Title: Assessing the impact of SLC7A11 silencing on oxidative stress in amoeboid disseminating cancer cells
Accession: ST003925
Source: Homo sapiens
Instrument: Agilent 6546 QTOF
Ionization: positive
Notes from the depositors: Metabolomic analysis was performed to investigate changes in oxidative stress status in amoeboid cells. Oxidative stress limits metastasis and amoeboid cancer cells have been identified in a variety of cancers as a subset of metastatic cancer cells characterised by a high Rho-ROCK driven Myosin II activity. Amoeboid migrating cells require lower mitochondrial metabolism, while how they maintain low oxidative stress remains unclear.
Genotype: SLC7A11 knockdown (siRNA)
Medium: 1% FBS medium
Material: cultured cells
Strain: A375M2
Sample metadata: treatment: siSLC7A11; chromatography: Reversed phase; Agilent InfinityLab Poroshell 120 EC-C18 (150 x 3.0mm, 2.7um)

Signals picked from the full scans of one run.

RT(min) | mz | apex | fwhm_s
4.19 | 237.134 | 4.6e3 | 5
4.19 | 400.017 | 4.5e3 | 7
4.21 | 167.996 | 2.3e4 | 4
4.21 | 274.053 | 2.1e4 | 7
4.21 | 343.959 | 2.1e4 | 5
4.21 | 523.110 | 1.9e4 | 6
4.21 | 470.994 | 1.7e4 | 7
4.21 | 539.076 | 1.7e4 | 6
4.21 | 241.117 | 1.6e4 | 5
4.21 | 183.112 | 1.6e4 | 6
4.21 | 567.075 | 1.5e4 | 6
4.21 | 311.006 | 1.3e4 | 7
4.21 | 402.079 | 1.3e4 | 4
4.21 | 235.074 | 1.3e4 | 5
4.21 | 121.991 | 1.2e4 | 4
4.21 | 492.976 | 1.2e4 | 9
4.21 | 140.001 | 1.2e4 | 5
4.21 | 545.093 | 1.1e4 | 6
4.21 | 715.040 | 1.1e4 | 5
4.21 | 501.130 | 8.9e3 | 6
4.21 | 450.991 | 8.8e3 | 9
4.21 | 209.058 | 8.5e3 | 7
4.21 | 773.170 | 8.1e3 | 5
4.21 | 561.058 | 7.9e3 | 5
4.21 | 721.055 | 7.3e3 | 5
4.21 | 160.982 | 6.9e3 | 11
4.21 | 514.958 | 6.6e3 | 11
4.21 | 699.072 | 6.5e3 | 6
4.21 | 283.139 | 6.5e3 | 6
4.21 | 427.008 | 6.4e3 | 5
4.21 | 303.070 | 5.9e3 | 6
4.21 | 116.088 | 5.5e3 | 8
4.21 | 473.001 | 5.4e3 | 4
4.21 | 795.153 | 5.3e3 | 4
4.21 | 743.033 | 5.1e3 | 5
4.22 | 486.960 | 2.0e4 | 8
4.22 | 259.073 | 1.5e4 | 7
4.22 | 213.068 | 1.3e4 | 8
4.22 | 370.102 | 1.1e4 | 20
4.22 | 127.086 | 9.4e3 | 9
4.22 | 181.096 | 8.8e3 | 11
4.22 | 640.940 | 8.1e3 | 9
4.22 | 737.019 | 6.5e3 | 6
4.22 | 178.016 | 6.4e3 | 7
4.22 | 327.981 | 6.3e3 | 5
4.22 | 116.070 | 6.0e3 | 11
4.22 | 662.920 | 5.9e3 | 9
4.22 | 668.937 | 5.5e3 | 8
4.22 | 752.984 | 4.9e3 | 5
4.22 | 281.988 | 4.9e3 | 4
4.22 | 365.941 | 4.9e3 | 4
4.22 | 225.017 | 4.7e3 | 8
4.24 | 215.102 | 1.2e4 | 10
4.24 | 489.093 | 9.8e3 | 6
4.24 | 257.055 | 9.6e3 | 7
4.24 | 100.039 | 7.4e3 | 9
4.24 | 508.943 | 7.4e3 | 8
4.24 | 502.926 | 7.2e3 | 8
4.24 | 451.146 | 5.7e3 | 5
4.24 | 173.091 | 5.7e3 | 12
4.24 | 684.902 | 4.9e3 | 10
4.24 | 304.987 | 4.7e3 | 8
4.26 | 245.050 | 2.0e4 | 9
4.26 | 143.081 | 1.8e4 | 11
4.26 | 101.070 | 1.3e4 | 12
4.26 | 239.033 | 9.4e3 | 10
4.26 | 100.075 | 5.0e3 | 16
4.26 | 399.018 | 4.6e3 | 10
4.27 | 414.996 | 1.9e4 | 9
4.27 | 237.084 | 1.2e4 | 8
4.27 | 153.101 | 1.1e4 | 8
4.27 | 436.977 | 9.0e3 | 10
4.27 | 239.041 | 5.6e3 | 11
4.27 | 610.082 | 5.2e3 | 9
4.27 | 452.943 | 5.2e3 | 7
4.27 | 127.050 | 5.2e3 | 7
4.27 | 268.103 | 4.6e3 | 7
4.29 | 322.075 | 1.8e4 | 8
4.29 | 453.316 | 1.4e4 | 13
4.29 | 136.061 | 1.3e4 | 10
4.29 | 143.117 | 1.0e4 | 14
4.29 | 458.960 | 7.2e3 | 6
4.31 | 194.044 | 9.9e3 | 15
4.31 | 304.065 | 8.2e3 | 10
4.31 | 520.009 | 4.7e3 | 14
4.32 | 366.039 | 1.9e4 | 13
4.32 | 535.985 | 1.8e4 | 13
4.32 | 360.024 | 1.2e4 | 14
4.32 | 557.965 | 9.8e3 | 13
4.32 | 258.059 | 7.4e3 | 11
4.32 | 276.070 | 5.9e3 | 14
4.32 | 711.948 | 5.4e3 | 12
4.32 | 573.933 | 5.3e3 | 11
4.34 | 212.052 | 2.1e4 | 10
4.34 | 388.021 | 5.2e3 | 16
4.34 | 733.927 | 4.8e3 | 13
4.34 | 286.054 | 4.7e3 | 10
4.36 | 542.001 | 7.7e3 | 12
4.36 | 563.983 | 5.6e3 | 14
4.36 | 228.923 | 4.6e3 | 13
4.39 | 136.930 | 1.0e4 | 126
4.41 | 403.981 | 4.9e3 | 15
4.42 | 398.873 | 8.2e3 | 179
4.49 | 236.909 | 6.4e3 | 15
4.52 | 214.927 | 1.5e4 | 26
4.56 | 278.905 | 6.3e3 | 26
4.57 | 185.100 | 4.7e3 | 40
4.61 | 129.138 | 9.4e3 | 49
4.62 | 166.057 | 7.4e3 | 31
4.62 | 165.062 | 6.3e3 | 29
4.64 | 121.064 | 1.9e4 | 33
4.64 | 107.048 | 1.3e4 | 32
4.64 | 105.044 | 1.2e4 | 31
4.64 | 395.990 | 8.9e3 | 24
4.64 | 264.898 | 6.5e3 | 46
4.66 | 212.879 | 5.7e3 | 98
4.67 | 118.064 | 1.3e4 | 20
4.67 | 103.054 | 9.8e3 | 26
4.67 | 396.892 | 8.2e3 | 17
4.67 | 226.044 | 6.7e3 | 18
4.69 | 218.888 | 1.1e4 | 175
4.71 | 253.078 | 1.1e4 | 41
4.71 | 137.059 | 9.9e3 | 31
4.71 | 119.056 | 5.9e3 | 30
4.71 | 654.768 | 5.1e3 | 65
4.73 | 109.064 | 8.9e3 | 21
4.74 | 417.971 | 4.5e3 | 24
4.76 | 204.062 | 1.1e4 | 18
4.76 | 120.052 | 7.4e3 | 32
4.79 | 298.869 | 1.3e4 | 35
4.84 | 196.916 | 1.2e4 | 38
4.86 | 959.959 | 4.9e3 | 36
4.86 | 670.735 | 4.5e3 | 42
4.89 | 604.790 | 1.0e4 | 147
4.89 | 406.852 | 4.8e3 | 153
4.91 | 450.809 | 1.1e4 | 156
4.93 | 484.274 | 1.1e4 | 5
4.93 | 112.049 | 5.5e3 | 7
4.93 | 642.736 | 5.2e3 | 34
4.93 | 152.056 | 4.8e3 | 8
4.98 | 140.949 | 1.2e4 | 157
4.98 | 128.985 | 4.7e3 | 9
4.99 | 218.939 | 1.8e4 | 180
4.99 | 136.061 | 1.4e4 | 14
4.99 | 304.948 | 1.1e4 | 8
4.99 | 588.823 | 1.1e4 | 182
4.99 | 342.895 | 9.9e3 | 7
4.99 | 326.930 | 9.3e3 | 8
4.99 | 288.971 | 6.3e3 | 7
5.01 | 664.113 | 2.0e4 | 8
5.01 | 198.036 | 1.1e4 | 6
5.01 | 231.096 | 6.7e3 | 38
5.01 | 564.048 | 6.5e3 | 8
5.01 | 348.912 | 6.0e3 | 8
5.03 | 389.964 | 1.0e4 | 7
5.03 | 686.095 | 6.4e3 | 8
5.03 | 428.035 | 5.9e3 | 9
5.03 | 465.981 | 5.7e3 | 10
5.03 | 542.065 | 4.9e3 | 8
5.04 | 150.054 | 9.7e3 | 8
5.09 | 145.049 | 8.5e3 | 9
5.09 | 414.839 | 7.8e3 | 154
5.09 | 102.942 | 7.7e3 | 119
5.09 | 236.909 | 5.9e3 | 19
5.11 | 144.101 | 7.1e3 | 9
5.11 | 376.905 | 5.3e3 | 17
5.14 | 272.159 | 1.2e4 | 12
5.14 | 209.126 | 5.9e3 | 18
5.14 | 764.791 | 4.7e3 | 26
5.14 | 648.760 | 4.5e3 | 9
5.16 | 218.910 | 6.6e3 | 154
5.18 | 121.050 | 1.4e4 | 97
5.18 | 104.052 | 5.8e3 | 10
5.18 | 780.751 | 5.3e3 | 44
5.18 | 550.866 | 5.2e3 | 59
5.19 | 294.116 | 5.1e3 | 16
5.19 | 321.872 | 4.8e3 | 49
5.21 | 150.057 | 4.9e3 | 9
5.23 | 133.031 | 7.9e3 | 11
5.23 | 764.781 | 5.1e3 | 66
5.23 | 802.731 | 4.7e3 | 49
5.24 | 352.908 | 1.7e4 | 14
5.24 | 102.054 | 5.2e3 | 10
5.24 | 786.765 | 5.1e3 | 73
5.26 | 169.096 | 1.5e4 | 66
5.26 | 376.892 | 1.3e4 | 230
5.26 | 136.024 | 6.4e3 | 15
5.28 | 110.975 | 2.4e4 | 12
5.28 | 368.875 | 2.3e4 | 13
5.28 | 154.964 | 2.1e4 | 12
5.28 | 396.884 | 1.0e4 | 12
5.29 | 314.950 | 1.0e4 | 11
5.29 | 270.975 | 7.0e3 | 7
5.31 | 396.897 | 8.7e3 | 13
5.31 | 209.101 | 7.5e3 | 21
5.31 | 590.802 | 4.6e3 | 58
5.33 | 590.802 | 5.0e3 | 65
5.33 | 824.712 | 4.6e3 | 83
5.34 | 434.843 | 1.8e4 | 176
5.34 | 255.107 | 7.4e3 | 15
